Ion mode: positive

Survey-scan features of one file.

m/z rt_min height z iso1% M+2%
118.946 18.42 2.4e1 - - -
111.972 18.42 2.3e1 - - -
158.007 18.42 8.1e0 - - -
100.932 18.43 1.1e1 - - -
130.019 18.43 3.0e0 - - -
154.983 18.44 3.1e1 - - -
291.865 18.44 9.1e0 - - -
102.096 18.44 9.0e0 - - -
294.864 18.44 6.8e0 - - -
172.002 18.44 5.9e0 - - -
262.868 18.45 1.1e1 - - -
117.939 18.46 2.5e1 - - -
204.977 18.47 3.0e0 - - -
143.965 18.48 3.4e1 - - -
163.951 18.48 7.1e0 - - -
129.955 18.48 6.1e0 - - -
125.969 18.49 8.1e0 - - -
155.978 18.49 3.0e0 - - -
100.012 18.49 2.0e0 - - -
408.789 18.49 2.0e1 - - -
116.953 18.49 4.1e0 - - -
110.015 18.49 4.1e0 - - -
154.965 18.50 9.9e0 - - -
142.471 18.50 2.0e0 - - -
159.971 18.52 2.6e1 - - -
235.874 18.53 1.1e1 - - -
101.968 18.53 4.5e0 - - -
111.977 18.54 1.5e1 - - -
140.961 18.54 1.0e1 - - -
242.896 18.54 5.1e0 - - -
183.992 18.54 4.1e0 - - -
108.962 18.54 3.1e0 - - -
146.945 18.55 1.8e1 - - -
391.289 18.55 3.6e0 - - -
142.965 18.55 3.4e1 - - -
131.930 18.57 5.1e0 - - -
141.000 18.58 9.1e0 - - -
186.958 18.59 3.6e1 - - -
117.935 18.59 2.1e1 - - -
139.966 18.60 3.5e1 - - -
124.956 18.60 5.1e0 - - -
149.960 18.60 6.1e0 - - -
406.799 18.62 5.1e0 - - -
135.944 18.63 2.3e1 - - -
163.945 18.64 1.4e1 - - -
102.016 18.64 5.1e0 - - -
107.951 18.65 1.9e1 - - -
140.996 18.65 8.1e0 - - -
408.799 18.66 1.5e1 - - -
184.978 18.66 1.0e1 - - -
255.860 18.66 3.0e0 - - -
101.971 18.67 7.1e0 - - -
146.945 18.68 1.7e1 - - -
142.962 18.69 2.3e1 - - -
259.896 18.69 9.6e0 - - -
414.747 18.69 6.1e0 - - -
107.955 18.71 1.5e1 - - -
217.857 18.71 5.1e0 - - -
131.975 18.72 6.1e0 - - -
116.946 18.72 5.1e0 - - -
454.764 18.72 2.0e0 - - -
256.891 18.73 8.8e0 - - -
115.970 18.73 8.7e0 - - -
130.009 18.73 4.1e0 - - -
111.972 18.75 8.7e0 - - -
117.937 18.77 3.1e1 - - -
303.888 18.78 1.5e1 - - -
143.962 18.79 3.5e1 - - -
139.018 18.80 7.1e0 - - -
185.985 18.81 4.4e0 - - -
111.035 18.82 6.1e0 - - -
105.960 18.82 2.0e0 - - -
159.975 18.86 1.6e1 - - -
156.973 18.86 8.1e0 - - -
112.961 18.86 7.8e0 - - -
139.969 18.87 2.0e1 - - -
262.860 18.87 9.1e0 - - -
256.890 18.87 4.1e0 - - -
186.957 18.88 2.5e1 - - -
111.974 18.88 7.1e0 - - -
102.010 18.88 4.1e0 - - -
131.934 18.88 4.1e0 - - -
163.941 18.89 1.3e1 - - -
297.083 18.89 3.0e0 - - -
116.955 18.89 3.0e0 - - -
112.957 18.90 6.1e0 - - -
107.951 18.91 1.2e1 - - -
114.975 18.93 1.5e1 - - -
125.973 18.93 7.1e0 - - -
141.007 18.93 4.1e0 - - -
105.961 18.94 6.1e0 - - -
158.011 18.94 5.1e0 - - -
159.963 18.96 1.2e1 - - -
182.962 18.98 1.1e1 - - -
129.958 18.98 4.1e0 - - -
143.960 18.99 3.1e1 - - -
140.991 19.00 5.9e0 - - -
106.994 19.01 6.1e0 - - -
258.892 19.02 1.8e1 - - -
246.866 19.02 1.5e1 - - -
114.973 19.03 1.5e1 - - -
135.947 19.04 3.7e1 - - -
235.877 19.04 6.1e0 - - -
100.936 19.05 1.3e1 - - -
291.858 19.06 6.1e0 - - -
145.938 19.07 3.7e1 - - -
143.960 19.07 2.9e1 - - -
156.971 19.09 7.1e0 - - -
117.935 19.11 3.1e1 - - -
171.151 19.11 4.1e0 - - -
142.968 19.13 2.3e1 - - -
143.957 19.14 2.7e1 - - -
128.956 19.15 3.4e1 - - -
137.978 19.16 2.7e0 - - -
114.970 19.18 1.2e1 - - -
182.979 19.19 1.1e1 - - -
338.859 19.19 2.0e0 - - -
406.791 19.21 3.0e0 - - -
135.946 19.23 2.6e1 - - -
143.961 19.23 2.6e1 - - -
141.010 19.23 3.0e0 - - -
102.087 19.24 4.1e0 - - -
143.965 19.25 2.8e1 - - -
151.954 19.25 3.0e0 - - -
139.965 19.26 2.0e1 - - -
112.955 19.26 5.2e0 - - -
135.951 19.27 2.5e1 - - -
414.750 19.27 3.0e0 - - -
159.969 19.28 1.7e1 - - -
101.967 19.29 6.1e0 - - -
131.968 19.31 4.4e0 - - -
125.970 19.31 3.0e0 - - -
107.954 19.33 1.3e1 - - -
157.999 19.35 4.1e0 - - -
131.935 19.36 5.1e0 - - -
106.990 19.37 4.1e0 - - -
146.942 19.37 1.5e1 - - -
129.952 19.37 3.0e0 - - -
126.958 19.39 7.2e0 - - -
100.936 19.40 7.8e0 - - -
124.957 19.41 4.1e0 - - -
182.977 19.42 9.4e0 - - -
155.002 19.42 5.1e0 - - -
130.969 19.43 3.5e1 - - -
158.003 19.43 8.1e0 - - -
131.976 19.45 4.1e0 - - -
149.019 19.45 3.0e0 - - -
